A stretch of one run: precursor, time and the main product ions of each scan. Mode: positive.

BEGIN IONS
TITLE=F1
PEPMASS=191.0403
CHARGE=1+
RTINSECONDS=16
191.040 999
173.030 216
62.983 58
174.014 13
134.019 11
132.987 9
174.998 7
174.033 6
END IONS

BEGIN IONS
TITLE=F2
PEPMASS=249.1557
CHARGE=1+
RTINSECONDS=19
134.033 999
118.087 162
191.040 124
191.077 81
85.029 34
80.949 21
END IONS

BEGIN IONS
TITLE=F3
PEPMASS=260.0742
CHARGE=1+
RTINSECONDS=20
143.032 999
140.032 632
82.946 555
80.949 407
135.003 289
260.074 289
154.969 234
203.016 187
155.972 178
199.991 113
127.051 85
200.975 80
62.983 77
140.068 68
203.053 65
87.977 63
164.930 57
142.073 48
142.901 46
84.081 45
140.904 45
158.031 43
105.004 42
141.072 37
105.111 35
158.964 34
167.979 31
242.062 29
END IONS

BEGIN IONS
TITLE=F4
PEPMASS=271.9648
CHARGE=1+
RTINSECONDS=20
214.006 999
80.949 407
82.945 210
234.981 134
212.999 96
271.966 92
212.975 72
96.922 65
62.983 53
140.068 38
215.010 36
214.991 34
98.919 30
87.977 24
211.996 23
84.082 23
END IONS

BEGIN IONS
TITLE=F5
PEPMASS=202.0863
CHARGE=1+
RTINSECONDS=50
184.076 999
202.086 567
156.081 174
185.080 91
END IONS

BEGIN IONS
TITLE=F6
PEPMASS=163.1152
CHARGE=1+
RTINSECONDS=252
113.964 999
131.974 620
72.938 288
139.982 205
140.030 154
90.948 104
116.967 89
163.114 56
105.034 43
154.991 36
121.958 35
133.953 34
100.025 33
79.022 31
140.981 29
119.999 25
125.961 25
55.935 25
80.945 24
134.923 23
88.980 22
END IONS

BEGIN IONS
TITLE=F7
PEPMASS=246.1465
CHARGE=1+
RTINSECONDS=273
246.146 999
124.087 948
232.193 367
175.964 364
179.070 360
187.113 345
141.873 316
90.882 310
80.097 302
150.049 300
181.211 295
121.102 283
END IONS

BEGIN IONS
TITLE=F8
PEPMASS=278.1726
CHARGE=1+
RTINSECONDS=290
278.173 999
95.086 114
80.949 110
81.071 96
109.102 75
203.874 65
257.199 65
56.978 49
END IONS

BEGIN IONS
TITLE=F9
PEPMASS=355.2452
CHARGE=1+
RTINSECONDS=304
355.243 999
159.117 213
147.117 187
161.133 187
145.101 124
121.101 95
255.210 93
109.102 85
107.086 82
239.180 79
135.118 78
241.193 78
175.149 77
93.070 68
109.135 67
133.963 63
55.924 55
51.962 55
END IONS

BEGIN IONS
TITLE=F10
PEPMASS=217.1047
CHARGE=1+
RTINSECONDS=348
217.105 999
157.026 189
173.132 155
57.071 65
192.902 65
147.081 64
193.895 63
171.165 63
71.023 63
70.066 58
177.202 57
END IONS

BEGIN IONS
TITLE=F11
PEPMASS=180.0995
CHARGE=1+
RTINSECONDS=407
116.972 999
113.964 393
56.966 378
139.988 339
131.974 217
116.002 163
134.013 162
72.938 140
140.068 134
97.992 128
180.100 77
98.962 64
148.962 63
57.936 57
155.974 56
90.949 41
129.980 38
111.969 36
128.951 30
56.943 29
55.935 22
150.839 21
74.097 21
END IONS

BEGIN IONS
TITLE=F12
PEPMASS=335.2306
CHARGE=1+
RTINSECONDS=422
335.230 999
94.436 18
192.244 17
135.674 16
75.804 16
END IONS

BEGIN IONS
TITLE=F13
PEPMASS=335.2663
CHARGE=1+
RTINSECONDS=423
335.267 999
273.219 23
153.077 18
155.991 16
END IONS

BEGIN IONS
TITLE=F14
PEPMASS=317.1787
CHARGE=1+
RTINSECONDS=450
317.179 999
236.034 74
163.956 63
61.939 58
END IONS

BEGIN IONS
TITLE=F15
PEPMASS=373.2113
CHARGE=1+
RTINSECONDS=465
373.212 999
302.246 141
339.886 54
126.990 46
85.870 39
END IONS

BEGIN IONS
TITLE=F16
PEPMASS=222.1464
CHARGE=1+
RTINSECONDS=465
222.145 999
179.130 992
170.124 725
95.086 705
67.055 532
98.031 486
69.100 479
100.951 469
END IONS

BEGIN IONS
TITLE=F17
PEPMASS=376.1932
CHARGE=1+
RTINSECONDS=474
335.167 999
333.151 163
336.170 122
331.135 65
334.168 37
376.193 33
255.068 30
353.178 30
351.162 28
283.116 24
90.948 21
237.058 20
END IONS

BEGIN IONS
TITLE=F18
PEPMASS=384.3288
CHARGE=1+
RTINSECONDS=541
384.329 999
92.053 113
80.948 68
129.860 51
180.071 50
54.069 47
113.062 47
58.963 45
61.072 39
END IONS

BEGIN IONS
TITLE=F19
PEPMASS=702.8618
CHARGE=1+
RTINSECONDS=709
226.951 999
158.964 630
90.977 589
362.929 141
294.939 66
522.821 31
653.944 27
85.097 26
539.739 25
259.887 25
191.218 24
200.877 22
84.867 21
END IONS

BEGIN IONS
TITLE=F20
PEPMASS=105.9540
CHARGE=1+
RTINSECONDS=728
64.928 999
97.008 528
65.941 310
56.966 81
64.955 62
78.998 59
60.987 34
83.952 27
62.930 25
END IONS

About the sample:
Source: Rattus norvegicus
MS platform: Q Exactive
Study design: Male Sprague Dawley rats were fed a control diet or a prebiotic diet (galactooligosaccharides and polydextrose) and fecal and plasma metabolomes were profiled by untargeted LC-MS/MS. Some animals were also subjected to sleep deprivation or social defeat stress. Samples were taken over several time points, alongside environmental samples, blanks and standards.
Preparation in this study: Feces extracted in 50% methanol with bead homogenization, lyophilized, resuspended in 50% MeOH with sulfadimethoxine. Plasma extracted in 80% methanol. Vanquish UHPLC, Kinetex C18 column, Q Exactive, positive mode.
Extract: methanol-water methanol-water (4:1)
Method: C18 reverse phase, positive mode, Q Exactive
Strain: Sprague Dawley
Time: time point 4
Sleep: sleep deprivation
Latitude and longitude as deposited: 42.06 N, 87.67 W
Material: blood plasma
Treatment: control diet
Data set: ONR Primary - Stool and Plasma
Accession: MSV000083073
